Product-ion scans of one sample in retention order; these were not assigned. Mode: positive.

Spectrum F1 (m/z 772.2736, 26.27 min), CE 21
{772.2758, 96}
{747.2933, 52}
{499.1475, 56}
{369.1213, 58}
{202.0888, 100}
{117.0338, 54}

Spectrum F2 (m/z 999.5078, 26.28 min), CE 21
{922.9973, 89}
{711.4907, 100}
{676.7269, 85}
{524.8204, 85}
{297.2887, 83}
{217.1191, 84}

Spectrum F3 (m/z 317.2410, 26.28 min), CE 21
{311.3687, 20}
{299.1617, 27}
{270.0410, 22}
{102.1278, 100}

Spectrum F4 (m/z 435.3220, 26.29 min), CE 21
{276.7590, 85}
{203.0718, 84}
{187.8444, 97}
{170.1685, 98}
{86.8818, 100}
{80.0564, 87}
{57.9893, 92}
{54.9227, 95}

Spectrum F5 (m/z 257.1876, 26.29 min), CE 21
{257.1876, 100}
{252.7922, 7}
{51.8969, 7}

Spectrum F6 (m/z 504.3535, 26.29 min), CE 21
{371.9832, 73}
{317.1555, 81}
{153.8203, 74}
{152.9686, 64}
{102.1278, 100}
{101.9727, 67}

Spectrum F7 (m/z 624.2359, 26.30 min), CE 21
{624.2376, 100}
{380.3416, 45}
{379.1290, 35}
{295.1045, 48}
{207.1009, 35}
{149.0957, 34}
{131.8772, 38}
{95.0544, 34}

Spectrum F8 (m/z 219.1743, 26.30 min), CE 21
{219.1743, 100}
{203.0852, 30}
{186.9990, 5}
{99.1086, 5}
{72.9945, 5}

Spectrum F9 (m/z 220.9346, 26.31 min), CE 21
{202.0656, 44}
{165.0544, 28}
{161.0959, 33}
{107.0910, 26}
{90.9767, 100}
{79.0440, 24}

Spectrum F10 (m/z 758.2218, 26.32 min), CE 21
{758.2214, 100}
{503.1073, 9}
{429.0887, 8}
{415.0368, 11}
{359.0288, 17}
{355.0706, 13}
{299.0616, 32}
{281.0509, 9}
{239.0945, 7}
{149.0448, 8}

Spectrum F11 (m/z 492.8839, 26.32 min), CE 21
{492.8869, 12}
{472.0151, 8}
{354.7820, 7}
{209.7551, 8}
{158.9638, 23}
{121.0945, 9}
{102.1276, 100}
{85.0347, 7}
{65.9326, 7}
{61.0821, 9}

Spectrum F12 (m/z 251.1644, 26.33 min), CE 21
{251.1638, 100}
{223.0770, 21}
{203.0851, 85}
{202.0656, 29}
{154.0456, 14}
{98.9842, 29}
{59.0493, 16}

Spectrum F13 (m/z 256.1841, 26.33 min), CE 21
{256.1841, 100}
{203.0853, 5}
{194.0094, 7}
{135.0462, 1}
{107.8881, 1}
{55.9711, 1}

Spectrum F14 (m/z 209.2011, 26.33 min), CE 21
{209.2012, 100}
{153.8473, 1}
{149.0233, 2}
{133.8229, 1}
{132.0737, 1}
{131.0489, 1}

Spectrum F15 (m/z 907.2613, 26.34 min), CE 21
{726.6237, 18}
{684.0176, 20}
{499.5640, 18}
{295.0150, 19}
{280.7438, 18}
{203.0850, 100}
{202.0654, 28}
{105.9706, 17}

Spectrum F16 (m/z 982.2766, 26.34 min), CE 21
{403.0039, 72}
{390.7717, 74}
{202.0657, 100}
{177.1786, 68}

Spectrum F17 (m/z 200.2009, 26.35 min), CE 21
{200.2009, 100}
{140.1434, 32}

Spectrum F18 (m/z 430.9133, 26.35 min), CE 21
{361.3547, 20}
{324.0028, 19}
{275.8379, 18}
{179.0810, 18}
{172.8887, 16}
{158.9637, 100}
{121.1351, 18}
{96.1064, 17}
{71.0514, 18}

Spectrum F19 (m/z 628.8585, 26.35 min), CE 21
{571.2913, 96}
{548.0280, 90}
{205.8485, 80}
{158.9640, 100}
{110.8756, 77}
{87.9142, 80}
{77.1129, 73}

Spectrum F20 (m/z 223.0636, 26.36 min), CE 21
{223.0638, 100}
{172.9201, 13}
{149.0235, 15}
{103.0191, 14}
{91.9262, 12}
{66.9315, 13}

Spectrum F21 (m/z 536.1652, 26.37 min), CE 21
{536.1664, 100}
{482.2597, 39}
{434.9690, 40}
{415.0385, 45}
{299.0603, 56}
{159.0048, 35}
{148.0238, 43}
{117.8920, 39}
{92.8853, 41}
{89.9910, 43}

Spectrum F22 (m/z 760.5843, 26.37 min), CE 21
{760.5839, 85}
{431.0866, 41}
{416.0368, 23}
{415.0385, 25}
{301.0599, 38}
{300.0627, 21}
{299.0613, 67}
{281.0517, 37}
{202.0778, 100}
{184.0734, 45}

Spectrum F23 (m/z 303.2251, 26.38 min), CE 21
{265.2713, 21}
{260.7194, 19}
{203.0861, 40}
{102.1278, 100}

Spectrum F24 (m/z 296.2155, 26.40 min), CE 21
{296.2155, 100}
{244.8628, 2}
{207.1857, 49}
{125.1074, 21}

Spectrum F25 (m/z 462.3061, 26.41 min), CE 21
{203.0862, 12}
{202.0771, 100}
{87.9847, 12}
{60.0808, 34}
{55.9547, 13}

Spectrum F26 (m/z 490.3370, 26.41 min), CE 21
{444.0203, 100}
{373.3896, 93}
{250.2740, 98}
{222.2647, 92}
{149.1605, 80}
{149.1440, 79}
{108.9005, 87}
{92.9577, 70}
{88.0976, 88}

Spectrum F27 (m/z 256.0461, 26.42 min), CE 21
{256.0459, 100}
{194.0092, 71}

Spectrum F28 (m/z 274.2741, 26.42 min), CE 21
{274.2739, 100}
{183.8505, 4}
{175.9229, 4}
{162.1134, 4}
{140.1776, 3}
{128.9577, 4}
{96.0369, 4}
{70.9144, 4}
{66.0092, 4}
{62.0463, 4}

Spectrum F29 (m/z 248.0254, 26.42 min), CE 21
{248.0255, 100}
{183.9953, 7}
{180.9182, 6}
{174.9732, 17}
{54.0503, 7}

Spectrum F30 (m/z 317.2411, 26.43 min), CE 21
{299.1617, 33}
{256.7396, 17}
{253.7159, 17}
{151.0636, 18}
{102.1277, 100}
{86.0340, 20}

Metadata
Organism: Homo sapiens; human cytomegalovirus
Acquired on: Thermo Orbitrap Exploris 240
Study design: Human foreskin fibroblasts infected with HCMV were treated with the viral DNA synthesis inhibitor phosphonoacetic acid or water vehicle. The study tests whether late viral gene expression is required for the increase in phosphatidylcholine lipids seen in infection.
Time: 72 hours post infection
Material: cultured primary fibroblast cells
Strain: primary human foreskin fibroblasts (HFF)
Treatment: HCMV infection with vehicle (water)
Method: positive mode, reversed phase C18
Dataset: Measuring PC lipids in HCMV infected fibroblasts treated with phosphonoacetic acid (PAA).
